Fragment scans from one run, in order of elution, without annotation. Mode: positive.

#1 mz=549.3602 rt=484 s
59.0499(0.04), 131.1064(0.07), 163.0725(0.43), 177.0882(1.00), 179.1039(0.14), 193.1192(0.11), 207.0988(0.98), 209.1139(0.11), 223.1299(0.50), 239.1248(0.33), 251.1263(0.04), 253.1404(0.65), 269.1355(0.18), 283.1514(0.10), 285.1665(0.04), 315.1768(0.11), 325.1982(0.05)

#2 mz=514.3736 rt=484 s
227.1792(0.47), 255.1741(1.00), 273.1847(0.18), 291.1953(0.15), 299.2003(0.04), 422.2899(0.18), 440.3000(0.08)

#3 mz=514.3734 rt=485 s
175.1115(0.04), 227.1792(0.32), 247.1700(0.03), 255.1741(1.00), 273.1843(0.15), 291.1959(0.13), 299.2011(0.07), 422.2904(0.16), 440.3000(0.09), 514.3708(0.04)

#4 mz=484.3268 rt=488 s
171.1165(0.04), 183.1170(0.04), 187.1483(0.04), 211.1468(0.03), 225.1636(0.14), 235.1477(0.04), 243.1741(0.05), 253.1585(0.19), 271.1689(0.27), 289.1796(1.00), 297.1844(0.06), 314.2109(0.03), 315.1955(0.21), 333.2057(0.26), 349.2012(0.12), 389.2690(0.05), 392.2450(0.05), 410.2513(0.05), 449.2887(0.06)

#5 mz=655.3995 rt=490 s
177.0884(0.02), 253.1393(0.03), 280.2635(0.02), 401.7324(0.02), 401.8061(0.02), 477.2762(0.02), 509.2317(0.03), 509.3056(0.53), 577.2414(0.04), 583.6653(0.02), 595.3792(0.38), 623.2729(0.02), 655.3972(1.00)

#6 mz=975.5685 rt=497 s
491.2971(0.02), 507.2720(0.50), 535.2853(0.02), 681.3450(0.13), 697.3398(0.12), 813.5060(0.05), 975.5630(1.00)

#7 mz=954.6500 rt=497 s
227.1792(0.38), 255.1741(1.00), 273.1851(0.17), 291.1949(0.20), 299.2003(0.07), 317.2098(0.04), 451.3060(0.15)

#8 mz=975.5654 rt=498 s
245.8050(0.01), 287.8953(0.01), 298.8682(0.01), 328.8810(0.01), 395.1406(0.01), 519.2954(0.01), 535.2888(0.01), 659.3620(0.01), 681.3464(0.14), 697.3400(0.12), 813.5121(0.04), 975.5630(1.00)

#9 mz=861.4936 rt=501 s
273.3350(0.06), 371.1649(0.07), 375.2507(0.20), 428.1842(0.06), 431.2763(0.19), 481.2337(0.06), 505.2397(0.06), 551.2797(0.10), 635.4633(1.00), 635.5607(0.09), 649.3232(0.12), 677.3431(0.06), 689.3570(0.12), 717.3826(0.08), 729.3871(0.09), 735.3927(0.12), 745.3959(0.09), 746.1861(0.06), 769.4165(0.09), 775.4197(0.12), 815.4535(0.18), 861.4921(0.16)

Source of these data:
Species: Vitex agnus-castus
Mass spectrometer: Orbitrap Fusion
Setting: botanical garden, adult live plants
Material: leaf
Data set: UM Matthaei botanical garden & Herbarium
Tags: Plant peptides
